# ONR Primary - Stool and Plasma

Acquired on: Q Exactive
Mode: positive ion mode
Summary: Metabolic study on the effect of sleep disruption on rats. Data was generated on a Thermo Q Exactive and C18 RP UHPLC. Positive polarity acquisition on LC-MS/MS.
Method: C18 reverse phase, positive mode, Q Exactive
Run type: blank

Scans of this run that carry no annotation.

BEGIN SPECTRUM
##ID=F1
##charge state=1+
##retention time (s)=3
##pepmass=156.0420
m/e;Abund
156.042;100
133.974;4
132.975;4
131.974;44
130.063;14
115.964;8
114.965;4
113.964;71
108.958;6
90.948;21
74.938;3
74.097;16
72.938;51
END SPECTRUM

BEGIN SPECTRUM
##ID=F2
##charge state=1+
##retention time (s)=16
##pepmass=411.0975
m/e;Abund
365.093;6
305.072;4
275.061;9
263.061;12
249.046;8
246.052;10
245.051;100
227.039;7
215.041;6
203.040;5
197.030;6
185.030;16
173.030;8
167.019;4
161.030;8
155.019;6
147.014;6
143.019;11
112.896;6
END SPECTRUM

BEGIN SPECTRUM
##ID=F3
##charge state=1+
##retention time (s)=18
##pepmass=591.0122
m/e;Abund
248.896;100
206.885;13
94.930;15
END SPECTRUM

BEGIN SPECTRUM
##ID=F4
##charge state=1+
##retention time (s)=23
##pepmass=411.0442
m/e;Abund
398.315;6
393.034;8
321.012;9
309.013;40
296.140;7
291.001;100
277.055;7
272.992;12
267.002;42
248.991;59
247.012;20
241.023;6
235.013;6
223.012;40
210.811;6
205.002;55
203.022;28
189.007;16
186.991;16
185.012;17
179.022;8
177.006;26
170.996;16
162.990;6
161.012;60
158.996;17
143.001;36
134.996;21
124.991;8
116.986;20
98.976;30
86.006;5
84.960;12
71.014;5
END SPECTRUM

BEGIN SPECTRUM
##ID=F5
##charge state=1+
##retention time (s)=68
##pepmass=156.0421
m/e;Abund
156.042;100
133.974;6
132.977;6
132.959;5
131.974;65
130.063;8
115.964;12
114.965;7
113.964;100
108.958;5
90.948;29
74.938;5
74.097;15
73.938;8
72.938;73
END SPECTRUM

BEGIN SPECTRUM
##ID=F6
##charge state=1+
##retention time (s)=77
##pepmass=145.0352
m/e;Abund
145.035;5
122.019;100
121.966;5
99.045;6
97.008;7
84.960;15
END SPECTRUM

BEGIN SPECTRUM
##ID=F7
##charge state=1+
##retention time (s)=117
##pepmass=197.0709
m/e;Abund
197.071;100
174.985;26
151.039;7
124.912;4
64.887;3
END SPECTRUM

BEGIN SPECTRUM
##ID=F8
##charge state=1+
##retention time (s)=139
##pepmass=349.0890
m/e;Abund
349.089;100
325.400;9
297.148;8
288.123;12
93.956;7
75.051;7
72.081;8
61.909;6
END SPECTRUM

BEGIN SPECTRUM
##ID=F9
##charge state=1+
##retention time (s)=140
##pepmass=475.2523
m/e;Abund
475.252;100
445.238;12
146.062;3
128.135;3
58.030;2
56.074;2
50.040;2
END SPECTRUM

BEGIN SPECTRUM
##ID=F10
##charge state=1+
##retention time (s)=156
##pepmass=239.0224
m/e;Abund
239.022;100
213.043;15
195.033;10
193.018;6
56.966;7
END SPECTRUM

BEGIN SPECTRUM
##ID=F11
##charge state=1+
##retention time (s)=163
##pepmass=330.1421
m/e;Abund
330.142;100
315.087;11
269.077;4
124.112;3
71.020;3
END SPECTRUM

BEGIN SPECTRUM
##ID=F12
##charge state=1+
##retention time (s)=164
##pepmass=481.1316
m/e;Abund
481.131;100
468.358;7
396.283;7
349.090;11
162.062;6
147.043;8
137.060;27
END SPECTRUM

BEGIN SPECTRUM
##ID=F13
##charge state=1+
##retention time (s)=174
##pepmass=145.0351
m/e;Abund
145.035;5
122.019;100
121.966;5
117.034;33
97.008;8
89.039;21
84.960;9
END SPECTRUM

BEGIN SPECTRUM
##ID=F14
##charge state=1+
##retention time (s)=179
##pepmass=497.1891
m/e;Abund
497.189;100
288.140;10
287.136;69
185.031;5
63.966;4
END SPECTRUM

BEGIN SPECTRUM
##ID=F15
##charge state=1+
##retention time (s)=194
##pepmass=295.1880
m/e;Abund
295.188;100
290.071;7
274.734;7
249.074;15
205.049;13
172.021;6
151.039;12
131.913;7
109.140;6
53.912;5
END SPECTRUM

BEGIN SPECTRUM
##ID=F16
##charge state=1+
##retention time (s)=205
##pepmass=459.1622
m/e;Abund
459.158;99
453.954;7
317.234;6
233.076;8
232.071;100
213.143;6
172.074;7
72.082;7
END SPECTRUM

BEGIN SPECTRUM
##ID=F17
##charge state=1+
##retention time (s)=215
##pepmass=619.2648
m/e;Abund
443.216;29
426.191;10
178.057;6
177.054;100
145.028;33
137.059;15
END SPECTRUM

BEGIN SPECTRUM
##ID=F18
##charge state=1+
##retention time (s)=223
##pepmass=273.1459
m/e;Abund
273.145;100
201.863;6
147.044;12
111.008;7
96.951;5
93.092;6
END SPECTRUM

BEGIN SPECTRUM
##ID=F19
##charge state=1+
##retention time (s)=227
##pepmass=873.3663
m/e;Abund
706.866;5
464.188;11
463.183;74
434.178;9
433.173;100
338.082;4
191.838;4
END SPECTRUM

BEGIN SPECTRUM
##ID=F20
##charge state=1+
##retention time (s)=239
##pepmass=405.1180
m/e;Abund
405.118;58
332.084;6
331.081;100
316.055;7
315.048;13
END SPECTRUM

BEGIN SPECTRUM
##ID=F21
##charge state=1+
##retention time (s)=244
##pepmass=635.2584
m/e;Abund
569.446;6
406.421;5
386.050;6
371.112;24
181.049;10
177.054;12
147.044;100
103.043;6
END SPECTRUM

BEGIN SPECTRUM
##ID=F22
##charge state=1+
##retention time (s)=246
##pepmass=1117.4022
m/e;Abund
441.201;10
265.154;19
178.058;4
177.054;100
145.028;14
END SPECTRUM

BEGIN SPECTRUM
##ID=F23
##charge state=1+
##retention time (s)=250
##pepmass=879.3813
m/e;Abund
709.435;5
457.280;5
439.187;18
424.379;5
411.194;4
352.158;5
324.097;5
323.092;35
291.066;6
248.127;5
201.053;4
178.058;4
177.054;100
145.028;21
142.098;4
END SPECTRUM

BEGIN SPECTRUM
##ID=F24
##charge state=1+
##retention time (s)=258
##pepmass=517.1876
m/e;Abund
353.139;10
321.110;8
179.060;4
178.058;31
177.055;50
147.044;100
146.031;7
145.028;13
119.049;7
END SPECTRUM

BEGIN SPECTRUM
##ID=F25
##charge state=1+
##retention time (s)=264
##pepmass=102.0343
m/e;Abund
97.008;40
88.024;31
84.960;9
79.018;34
74.097;18
74.061;5
60.958;13
60.045;6
59.061;9
58.066;7
56.966;100
END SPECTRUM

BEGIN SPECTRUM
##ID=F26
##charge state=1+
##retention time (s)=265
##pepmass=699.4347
m/e;Abund
410.221;7
387.205;38
370.199;9
369.194;100
351.184;14
333.172;6
287.116;8
269.106;16
229.076;9
END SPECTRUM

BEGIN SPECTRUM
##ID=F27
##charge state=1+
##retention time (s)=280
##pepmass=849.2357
m/e;Abund
760.282;6
547.195;6
460.132;5
429.423;6
261.073;10
243.063;17
221.081;75
148.048;6
147.044;100
127.043;5
103.066;5
END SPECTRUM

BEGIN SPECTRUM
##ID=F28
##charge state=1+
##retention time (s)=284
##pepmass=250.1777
m/e;Abund
250.177;100
226.955;15
222.814;7
212.261;7
177.054;34
145.028;11
127.843;6
END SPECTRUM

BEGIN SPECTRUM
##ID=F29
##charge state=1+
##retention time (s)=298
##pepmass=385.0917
m/e;Abund
385.091;100
367.186;4
341.064;11
331.079;8
319.087;3
315.086;7
284.064;5
241.724;3
231.064;5
203.130;3
167.070;9
147.043;4
66.072;3
59.976;3
END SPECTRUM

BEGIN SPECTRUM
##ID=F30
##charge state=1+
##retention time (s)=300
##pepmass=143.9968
m/e;Abund
134.013;4
122.019;100
121.966;11
120.981;10
120.024;12
102.971;16
97.008;10
88.024;28
84.960;52
79.018;28
56.966;5
END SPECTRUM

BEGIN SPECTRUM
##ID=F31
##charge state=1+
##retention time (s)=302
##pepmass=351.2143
m/e;Abund
351.214;100
288.765;4
266.967;4
259.206;4
237.112;4
179.143;4
151.111;5
147.043;4
135.117;5
133.102;4
113.097;3
107.086;4
99.081;8
95.086;4
81.070;6
71.086;8
67.055;4
END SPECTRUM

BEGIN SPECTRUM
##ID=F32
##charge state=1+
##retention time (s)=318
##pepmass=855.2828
m/e;Abund
347.107;7
300.844;6
207.065;10
205.048;7
175.038;7
163.075;19
161.060;14
147.044;42
131.049;100
120.040;6
119.049;8
61.081;6
END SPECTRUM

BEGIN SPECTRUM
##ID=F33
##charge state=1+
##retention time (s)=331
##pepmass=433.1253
m/e;Abund
397.689;6
369.195;14
351.185;17
191.107;13
190.062;28
187.075;9
176.083;100
175.075;9
161.060;17
159.080;14
107.043;5
103.960;5
57.054;6
53.923;5
END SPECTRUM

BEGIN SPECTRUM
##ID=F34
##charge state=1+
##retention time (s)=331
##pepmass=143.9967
m/e;Abund
134.012;8
122.019;100
121.966;15
120.981;12
120.024;8
102.971;22
97.008;9
88.024;43
84.960;89
79.018;48
70.013;6
62.930;4
56.966;11
END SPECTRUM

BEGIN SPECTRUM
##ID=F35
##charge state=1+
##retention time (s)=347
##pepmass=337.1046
m/e;Abund
337.104;100
304.073;5
278.068;5
83.086;9
81.070;6
80.888;5
70.098;5
69.071;7
67.055;7
END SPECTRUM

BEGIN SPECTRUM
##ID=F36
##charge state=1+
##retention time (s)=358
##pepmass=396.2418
m/e;Abund
396.240;9
391.235;6
374.228;11
373.226;100
356.220;10
355.215;95
337.206;15
325.205;6
222.091;6
END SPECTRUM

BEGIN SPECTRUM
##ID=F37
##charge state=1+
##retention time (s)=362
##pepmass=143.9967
m/e;Abund
134.012;8
122.019;68
121.966;32
120.981;11
120.024;7
102.971;25
97.029;6
97.008;6
88.024;93
84.960;95
81.015;4
79.018;100
70.013;6
56.966;16
END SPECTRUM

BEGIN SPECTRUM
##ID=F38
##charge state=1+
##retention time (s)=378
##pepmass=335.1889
m/e;Abund
335.189;100
317.178;37
234.749;4
186.018;4
56.966;4
END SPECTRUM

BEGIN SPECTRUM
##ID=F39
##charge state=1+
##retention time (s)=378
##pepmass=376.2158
m/e;Abund
353.201;31
336.192;8
335.188;100
335.154;5
317.179;23
303.314;6
260.165;6
70.015;5
67.007;4
END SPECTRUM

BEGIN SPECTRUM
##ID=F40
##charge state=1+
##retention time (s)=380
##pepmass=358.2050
m/e;Abund
358.207;5
353.200;25
336.193;8
335.189;100
333.173;4
317.178;25
END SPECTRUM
